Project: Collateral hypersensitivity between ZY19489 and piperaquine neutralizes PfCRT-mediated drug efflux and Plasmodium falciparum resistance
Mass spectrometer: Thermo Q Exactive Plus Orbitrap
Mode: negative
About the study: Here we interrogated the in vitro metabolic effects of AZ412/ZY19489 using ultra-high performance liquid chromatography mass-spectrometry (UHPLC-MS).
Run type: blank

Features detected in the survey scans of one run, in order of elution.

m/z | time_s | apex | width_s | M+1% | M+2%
470.397 | 1156 | 7.2e4 | 11 | - | -
408.279 | 1156 | 6.8e4 | 3 | - | -
595.507 | 1156 | 6.6e4 | 3 | - | -
428.313 | 1156 | 6.1e4 | 6 | - | -
383.219 | 1156 | 5.8e4 | 53 | - | -
285.207 | 1156 | 5.6e4 | 6 | - | -
415.318 | 1157 | 4.5e5 | 7 | 23 | 22
281.176 | 1157 | 3.6e5 | 8 | 17 | -
391.274 | 1157 | 1.4e5 | 7 | - | -
315.182 | 1157 | 7.0e4 | 10 | - | -
363.238 | 1157 | 6.6e4 | 3 | - | -
452.358 | 1157 | 6.5e4 | 5 | - | -
418.293 | 1157 | 6.4e4 | 3 | - | -
541.459 | 1157 | 1.4e5 | 4 | - | -
526.459 | 1157 | 7.9e4 | 6 | - | -
335.170 | 1157 | 6.8e4 | 6 | - | -
380.208 | 1158 | 4.0e5 | 9 | 22 | -
607.506 | 1158 | 6.6e4 | 2 | - | -
278.140 | 1158 | 6.1e4 | 7 | - | -
330.185 | 1158 | 1.6e5 | 5 | - | -
264.137 | 1158 | 1.3e5 | 5 | - | -
384.313 | 1158 | 1.3e5 | 9 | - | -
455.313 | 1158 | 1.2e5 | 15 | - | -
353.209 | 1158 | 1.2e5 | 21 | - | -
453.334 | 1158 | 1.0e5 | 5 | - | -
291.208 | 1158 | 8.0e4 | 28 | - | -
493.365 | 1158 | 7.4e4 | 6 | - | -
347.211 | 1158 | 7.1e4 | 3 | - | -
258.191 | 1158 | 7.0e4 | 6 | - | -
535.376 | 1158 | 6.6e4 | 4 | - | -
301.250 | 1158 | 6.3e4 | 12 | - | -
593.491 | 1158 | 6.1e4 | 4 | - | -
332.183 | 1158 | 5.6e4 | 7 | - | -
336.219 | 1159 | 3.7e5 | 24 | 20 | -
394.224 | 1159 | 3.0e5 | 28 | 18 | -
274.166 | 1159 | 2.2e5 | 8 | - | -
469.438 | 1159 | 2.2e5 | 40 | - | -
385.235 | 1159 | 1.7e5 | 39 | - | -
359.212 | 1159 | 8.3e4 | 10 | - | -
522.355 | 1159 | 7.6e4 | 9 | - | -
420.276 | 1159 | 7.5e4 | 8 | - | -
296.223 | 1159 | 7.1e4 | 22 | - | -
374.198 | 1159 | 6.5e4 | 11 | - | -
451.318 | 1159 | 6.4e4 | 5 | - | -
353.281 | 1160 | 4.9e5 | 8 | 21 | -
275.187 | 1160 | 1.3e5 | 7 | - | -
323.198 | 1160 | 1.2e5 | 45 | - | -
521.360 | 1160 | 1.1e5 | 9 | - | -
406.243 | 1160 | 1.0e5 | 7 | - | -
302.190 | 1160 | 8.3e4 | 3 | - | -
538.386 | 1160 | 7.9e4 | 6 | - | -
375.206 | 1160 | 5.8e4 | 3 | - | -
323.234 | 1160 | 4.4e5 | 12 | 19 | -
399.251 | 1160 | 4.0e5 | 9 | 21 | -
336.303 | 1160 | 2.8e5 | 5 | - | -
376.234 | 1160 | 2.7e5 | 6 | - | -
688.951 | 1160 | 2.2e5 | 5 | - | -
523.376 | 1160 | 1.6e5 | 5 | - | -
537.391 | 1160 | 1.6e5 | 5 | - | -
509.396 | 1160 | 1.4e5 | 6 | - | -
320.187 | 1160 | 1.4e5 | 47 | - | -
422.364 | 1160 | 1.2e5 | 5 | - | -
320.200 | 1160 | 1.2e5 | 20 | - | -
578.418 | 1160 | 1.2e5 | 6 | - | -
471.344 | 1160 | 1.1e5 | 7 | - | -
890.160 | 1160 | 1.1e5 | 3 | - | -
424.355 | 1160 | 9.8e4 | 9 | - | -
402.250 | 1160 | 9.6e4 | 11 | - | -
410.219 | 1160 | 8.5e4 | 35 | - | -
541.386 | 1160 | 8.3e4 | 4 | - | -
649.455 | 1160 | 8.1e4 | 5 | - | -
343.972 | 1160 | 8.1e4 | 3 | - | -
382.297 | 1160 | 8.0e4 | 5 | - | -
499.412 | 1160 | 7.3e4 | 7 | - | -
411.360 | 1160 | 7.1e4 | 20 | - | -
388.227 | 1160 | 6.9e4 | 6 | - | -
421.235 | 1160 | 6.7e4 | 23 | - | -
427.318 | 1160 | 6.7e4 | 11 | - | -
482.386 | 1160 | 6.6e4 | 3 | - | -
595.434 | 1160 | 6.5e4 | 2 | - | -
316.249 | 1161 | 2.9e5 | 6 | - | -
382.308 | 1161 | 1.9e5 | 5 | - | -
446.014 | 1161 | 1.2e5 | 3 | - | -
582.486 | 1161 | 9.5e4 | 3 | - | -
387.251 | 1161 | 8.2e4 | 42 | - | -
279.172 | 1161 | 8.1e4 | 7 | - | -
579.486 | 1161 | 7.6e4 | 2 | - | -
566.418 | 1161 | 7.5e4 | 5 | - | -
373.243 | 1161 | 6.8e4 | 7 | - | -
308.260 | 1161 | 6.0e4 | 2 | - | -
443.277 | 1161 | 5.7e4 | 3 | - | -
460.029 | 1161 | 4.8e5 | 4 | - | -
334.180 | 1161 | 1.6e5 | 8 | - | -
343.225 | 1161 | 1.4e5 | 45 | - | -
444.054 | 1161 | 1.4e5 | 4 | - | -
303.229 | 1161 | 8.1e4 | 3 | - | -
393.975 | 1161 | 6.9e4 | 2 | - | -
345.219 | 1161 | 6.5e4 | 21 | - | -
422.010 | 1161 | 6.0e4 | 2 | - | -
265.192 | 1161 | 5.8e4 | 9 | - | -
314.234 | 1162 | 4.6e5 | 10 | 21 | -
385.308 | 1162 | 3.8e5 | 8 | 21 | -
288.218 | 1162 | 3.2e5 | 5 | - | -
391.978 | 1162 | 2.1e5 | 5 | - | -
283.203 | 1162 | 1.4e5 | 21 | - | -
459.033 | 1162 | 1.3e5 | 4 | - | -
352.190 | 1162 | 1.2e5 | 5 | - | -
340.305 | 1162 | 1.2e5 | 9 | - | -
304.156 | 1162 | 1.1e5 | 10 | - | -
265.145 | 1162 | 1.1e5 | 6 | - | -
390.212 | 1162 | 1.1e5 | 5 | - | -
287.206 | 1162 | 9.8e4 | 25 | - | -
370.188 | 1162 | 9.0e4 | 5 | - | -
591.402 | 1162 | 8.8e4 | 6 | - | -
581.418 | 1162 | 8.7e4 | 8 | - | -
296.151 | 1162 | 8.4e4 | 5 | - | -
566.454 | 1162 | 7.7e4 | 5 | - | -
358.199 | 1162 | 6.5e4 | 6 | - | -
324.291 | 1162 | 6.2e4 | 7 | - | -
279.208 | 1162 | 3.6e5 | 7 | 19 | -
251.177 | 1162 | 3.0e5 | 5 | - | -
362.217 | 1162 | 2.4e5 | 10 | - | -
427.354 | 1162 | 1.2e5 | 15 | - | -
473.396 | 1162 | 8.5e4 | 13 | - | -
481.402 | 1162 | 8.1e4 | 5 | - | -
553.386 | 1162 | 8.1e4 | 6 | - | -
798.724 | 1162 | 7.4e4 | 10 | 106 | -
334.240 | 1162 | 6.2e4 | 14 | - | -
311.975 | 1163 | 4.2e5 | 4 | - | -
372.240 | 1163 | 3.4e5 | 16 | - | -
361.221 | 1163 | 1.3e5 | 5 | - | -
607.397 | 1163 | 9.1e4 | 2 | - | -
577.386 | 1163 | 8.8e4 | 3 | - | -
400.321 | 1163 | 6.6e4 | 4 | - | -
280.228 | 1163 | 6.4e4 | 3 | - | -
327.193 | 1163 | 6.4e4 | 7 | - | -
315.193 | 1164 | 3.4e5 | 5 | - | -
331.180 | 1164 | 3.1e5 | 9 | - | -
401.215 | 1164 | 2.8e5 | 5 | - | -
281.249 | 1164 | 2.3e5 | 45 | - | -
285.219 | 1164 | 2.2e5 | 26 | - | -
351.229 | 1164 | 2.0e5 | 42 | - | -
318.229 | 1164 | 1.7e5 | 11 | - | -
592.397 | 1164 | 1.6e5 | 4 | - | -
337.214 | 1164 | 1.4e5 | 27 | - | -
372.220 | 1164 | 1.2e5 | 5 | - | -
430.204 | 1164 | 1.2e5 | 3 | - | -
378.193 | 1164 | 1.2e5 | 15 | - | -
387.243 | 1164 | 1.1e5 | 10 | - | -
415.231 | 1164 | 1.1e5 | 7 | - | -
321.255 | 1164 | 1.0e5 | 8 | - | -
593.381 | 1164 | 1.0e5 | 3 | - | -
266.164 | 1164 | 1.0e5 | 3 | - | -
323.271 | 1164 | 9.5e4 | 5 | - | -
595.397 | 1164 | 8.9e4 | 4 | - | -
333.177 | 1164 | 8.8e4 | 9 | - | -
429.207 | 1164 | 8.8e4 | 3 | - | -
358.204 | 1164 | 7.6e4 | 3 | - | -
431.256 | 1164 | 7.4e4 | 21 | - | -
306.045 | 1164 | 7.1e4 | 4 | - | -
539.407 | 1164 | 7.1e4 | 6 | - | -
264.034 | 1164 | 7.1e4 | 31 | - | -
269.176 | 1164 | 7.0e4 | 6 | - | -
312.210 | 1164 | 6.9e4 | 3 | - | -
609.413 | 1164 | 6.4e4 | 2 | - | -
322.167 | 1164 | 6.4e4 | 24 | - | -
265.030 | 1164 | 6.3e4 | 3 | - | -
381.240 | 1164 | 2.5e5 | 37 | - | -
258.208 | 1164 | 2.0e5 | 6 | - | -
309.171 | 1164 | 1.9e5 | 8 | - | -
377.245 | 1164 | 1.7e5 | 18 | - | -
606.413 | 1164 | 1.3e5 | 4 | - | -
409.235 | 1164 | 7.8e4 | 46 | - | -
333.255 | 1164 | 7.1e4 | 5 | - | -
458.405 | 1164 | 6.7e4 | 3 | - | -
331.232 | 1165 | 9.5e4 | 22 | - | -
372.251 | 1165 | 4.6e5 | 6 | 21 | -
334.203 | 1165 | 1.8e5 | 84 | - | -
652.601 | 1165 | 7.9e4 | 3 | - | -
313.250 | 1166 | 3.7e5 | 6 | 22 | -
349.227 | 1166 | 2.1e5 | 5 | - | -
417.319 | 1166 | 1.9e5 | 7 | - | -
622.517 | 1166 | 1.9e5 | 4 | 50 | -
645.461 | 1166 | 1.2e5 | 4 | - | -
345.196 | 1166 | 1.2e5 | 7 | - | -
367.232 | 1166 | 1.2e5 | 28 | - | -
364.261 | 1166 | 9.9e4 | 5 | - | -
467.350 | 1166 | 9.6e4 | 27 | - | -
360.259 | 1166 | 9.0e4 | 6 | - | -
484.376 | 1166 | 8.3e4 | 6 | - | -
414.287 | 1166 | 8.1e4 | 5 | - | -
447.287 | 1166 | 8.0e4 | 12 | - | -
283.155 | 1166 | 7.4e4 | 5 | - | -
285.171 | 1166 | 7.0e4 | 5 | - | -
314.217 | 1166 | 6.6e4 | 6 | - | -
318.192 | 1166 | 6.3e4 | 3 | - | -
418.316 | 1166 | 4.2e5 | 7 | 19 | -
423.323 | 1166 | 4.0e5 | 10 | 24 | -
394.294 | 1166 | 2.0e5 | 7 | - | -
255.172 | 1166 | 1.3e5 | 7 | - | -
